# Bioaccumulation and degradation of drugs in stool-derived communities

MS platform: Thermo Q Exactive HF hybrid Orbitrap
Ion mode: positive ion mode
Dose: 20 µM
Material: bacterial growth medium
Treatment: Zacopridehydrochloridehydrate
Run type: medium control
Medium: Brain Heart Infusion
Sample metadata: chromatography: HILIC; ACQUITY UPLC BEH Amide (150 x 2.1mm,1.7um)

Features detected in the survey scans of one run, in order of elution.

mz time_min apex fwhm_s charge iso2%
432.2583 2.94 4.1e5 4 - -
158.0925 2.95 3.9e6 2 - -
257.1973 2.95 2.3e6 2 - -
260.1720 2.95 1.5e6 2 - -
675.2836 2.95 1.5e6 2 - -
252.1345 2.95 1.3e6 2 - -
112.0872 2.95 1.2e6 3 - -
582.3020 2.95 1.2e6 3 2 -
315.2027 2.95 1.2e6 3 - -
414.2464 2.95 1.1e6 2 - -
181.1566 2.95 1.0e6 2 - -
315.7133 2.95 8.8e5 3 - -
490.2857 2.95 3.5e5 3 - -
457.2775 2.96 3.0e6 2 1 -
322.7083 2.96 2.1e6 2 - -
336.1402 2.96 1.8e6 2 - -
400.2307 2.96 1.8e6 2 - -
675.3301 2.96 1.2e6 3 1 -
258.1871 2.96 1.1e6 3 - -
175.7700 2.96 1.0e6 2 - -
574.8068 2.96 1.0e6 3 - -
174.4715 2.96 8.4e5 2 - -
388.2306 2.96 7.5e5 6 - -
241.1296 2.96 7.2e5 4 - -
275.1791 2.96 7.2e5 3 - -
232.1657 2.96 4.6e5 2 - -
263.0875 2.96 2.5e6 3 - -
577.2468 2.96 2.3e6 2 - -
317.1932 2.96 1.9e6 3 - -
174.1351 2.96 1.3e6 2 - -
92.1314 2.96 9.5e5 2 - -
438.7357 2.96 5.7e5 3 - -
734.8715 2.96 4.5e5 3 - -
138.1366 2.97 2.6e6 2 - -
372.2244 2.97 2.5e6 2 1 -
293.2184 2.97 2.4e6 2 - -
313.1871 2.97 1.7e6 2 - -
112.0759 2.97 1.2e6 2 - -
611.3042 2.97 1.1e6 3 - -
131.0835 2.97 1.0e6 2 - -
101.1076 2.97 7.9e5 2 - -
220.0928 2.97 5.8e5 4 - -
371.6632 2.97 5.6e5 3 - -
146.6136 2.97 5.6e5 2 - -
329.1935 2.97 5.0e5 4 - -
609.2994 2.97 4.4e5 3 - -
85.0768 2.97 4.3e5 3 - -
257.2337 2.98 4.1e6 3 1 -
430.2413 2.98 3.8e6 2 1 -
490.2147 2.98 3.4e6 2 1 -
247.6581 2.98 3.0e6 4 - -
396.2368 2.98 2.7e6 2 2 -
360.2242 2.98 1.6e6 4 - -
669.3521 2.98 1.1e6 3 2 -
191.0663 2.98 9.3e5 2 - -
302.5201 2.98 9.2e5 3 - -
402.2343 2.98 7.1e5 3 - -
102.0917 2.98 7.1e5 3 - -
301.1871 2.98 6.7e5 2 - -
748.3741 2.98 6.5e5 3 - -
475.2882 2.98 6.4e5 4 - -
390.1618 2.98 6.2e5 2 - -
431.2613 2.98 6.0e5 4 - -
61.5386 2.98 5.3e5 2 - -
113.0712 2.98 3.9e5 7 - -
289.1872 2.98 3.4e6 3 - -
494.3086 2.98 2.8e6 2 1 -
70.0656 2.98 1.6e6 2 - -
533.2757 2.98 1.2e6 2 - -
411.2170 2.98 1.2e6 2 - -
347.2041 2.98 9.5e5 3 - -
390.2349 2.98 9.0e5 2 - -
517.2739 2.98 7.9e5 5 - -
298.1818 2.98 6.3e5 2 - -
657.8298 2.98 6.0e5 3 - -
99.0920 2.98 5.8e5 3 - -
239.6478 2.98 4.4e5 2 - -
391.2012 2.99 2.2e6 2 - -
257.1245 2.99 2.0e6 4 - -
285.1195 2.99 1.5e6 3 - -
260.0532 2.99 1.4e6 2 - -
231.6227 2.99 1.3e6 2 - -
257.1791 2.99 1.1e6 2 2 -
447.2564 2.99 9.9e5 2 - -
477.7510 2.99 8.7e5 2 - -
558.3246 2.99 8.3e5 3 - -
439.5897 2.99 7.8e5 1 3 -
64.0327 2.99 6.4e5 2 - -
493.1781 2.99 6.3e5 3 - -
633.3459 2.99 5.4e5 2 - -
219.1472 2.99 4.7e5 3 - -
64.0884 2.99 3.2e5 2 - -
321.1406 3.00 3.5e6 2 - -
319.1977 3.00 2.3e6 3 - -
391.1462 3.00 2.3e6 2 - -
262.1035 3.00 1.9e6 3 - -
219.1340 3.00 1.8e6 3 - -
375.1989 3.00 1.6e6 2 - -
522.7647 3.00 1.6e6 2 2 -
222.6558 3.00 1.4e6 4 - -
662.8231 3.00 1.4e6 3 2 -
416.2257 3.00 1.2e6 2 - -
314.1461 3.00 1.1e6 3 - -
695.3415 3.00 8.3e5 2 2 -
249.0717 3.00 7.9e5 2 - -
534.2518 3.00 7.1e5 2 - -
267.1564 3.00 7.1e5 2 - -
225.6448 3.00 6.7e5 3 - -
80.0499 3.00 5.9e5 6 - -
344.7217 3.00 5.9e5 2 - -
213.1348 3.00 4.6e5 2 - -
461.2721 3.00 4.4e5 2 - -
474.2559 3.00 4.2e5 2 - -
587.2931 3.00 4.1e5 2 - -
443.2611 3.00 4.0e5 3 - -
277.6562 3.00 4.0e5 3 - -
331.1979 3.00 3.9e5 3 - -
258.1744 3.00 3.8e5 2 - -
437.2463 3.00 3.6e5 2 - -
208.6527 3.00 3.4e6 4 - -
347.1927 3.00 3.2e6 3 1 -
213.0983 3.00 2.5e6 4 1 -
318.1297 3.00 2.0e6 3 - -
319.1614 3.00 1.7e6 3 - -
473.2721 3.00 1.4e6 3 - -
416.2980 3.00 1.2e6 4 1 -
221.0769 3.00 1.1e6 2 - -
578.7958 3.00 9.6e5 2 2 -
489.2669 3.00 9.0e5 3 1 -
226.0824 3.00 7.3e5 3 - -
376.1463 3.00 6.6e5 3 - -
249.1448 3.00 5.4e5 2 - -
418.2294 3.00 5.1e5 3 - -
445.3134 3.00 5.1e5 3 - -
458.2372 3.00 4.0e5 3 - -
62.0395 3.00 3.3e5 2 - -
436.7274 3.00 3.2e5 2 - -
266.1787 3.01 2.8e6 2 2 -
251.1665 3.01 2.0e6 3 - -
388.2920 3.01 1.8e6 4 1 -
333.1882 3.01 1.8e6 3 - -
194.6496 3.01 1.7e6 4 2 -
294.1481 3.01 1.6e6 2 - -
523.7537 3.01 1.0e6 3 2 -
662.3181 3.01 1.0e6 3 - -
244.1715 3.01 9.4e5 3 - -
230.1682 3.01 9.2e5 3 - -
374.2149 3.01 6.9e5 4 - -
287.2442 3.01 6.2e5 3 - -
429.2458 3.01 6.0e5 3 - -
384.2059 3.01 5.3e5 2 - -
406.1575 3.01 5.2e5 3 - -
322.1544 3.01 5.2e5 2 - -
291.1739 3.01 4.5e5 2 - -
548.2939 3.01 4.1e5 2 - -
405.7456 3.01 4.0e5 2 - -
500.2829 3.01 3.8e5 3 - -
211.6418 3.01 3.3e5 3 - -
356.1932 3.01 3.3e5 5 - -
270.1198 3.02 3.1e6 3 1 -
338.5129 3.02 2.1e6 3 3 -
361.1830 3.02 1.8e6 3 1 -
649.8196 3.02 1.8e6 3 2 -
467.7408 3.02 1.3e6 2 2 -
346.2086 3.02 1.2e6 4 - -
163.1077 3.02 1.1e6 3 - -
215.6480 3.02 1.1e6 3 - -
473.3446 3.02 8.9e5 3 - -
409.7345 3.02 7.6e5 3 2 -
654.3569 3.02 7.4e5 3 1 -
237.1758 3.02 7.4e5 3 - -
287.6728 3.02 7.2e5 2 - -
405.2101 3.02 7.0e5 3 - -
323.2000 3.02 5.7e5 2 - -
233.1244 3.02 5.4e5 4 - -
279.6772 3.02 5.4e5 3 - -
349.2073 3.02 5.3e5 3 - -
448.2396 3.02 4.7e5 3 - -
256.6447 3.02 4.4e5 3 - -
342.1408 3.02 4.0e5 2 - -
294.6891 3.02 4.0e5 3 - -
459.3293 3.02 3.6e5 3 - -
340.1977 3.02 3.6e5 5 - -
489.2251 3.02 3.6e5 4 - -
475.7569 3.02 3.3e5 2 - -
377.1304 3.03 3.9e6 3 1 -
277.1506 3.03 1.2e6 3 - -
377.2032 3.03 1.0e6 3 - -
244.1238 3.03 6.4e5 2 - -
363.1989 3.03 5.5e5 2 - -
525.3153 3.03 5.3e5 3 - -
286.6848 3.03 4.5e5 3 - -
408.2094 3.03 4.2e5 5 - -
459.2564 3.03 4.1e5 3 - -
206.1270 3.03 3.5e5 3 - -
349.2177 3.03 3.5e5 2 - -
290.1460 3.03 3.6e6 2 1 -
90.0553 3.03 3.1e6 4 - -
387.7126 3.03 2.3e6 2 2 -
199.1315 3.03 2.1e6 3 2 -
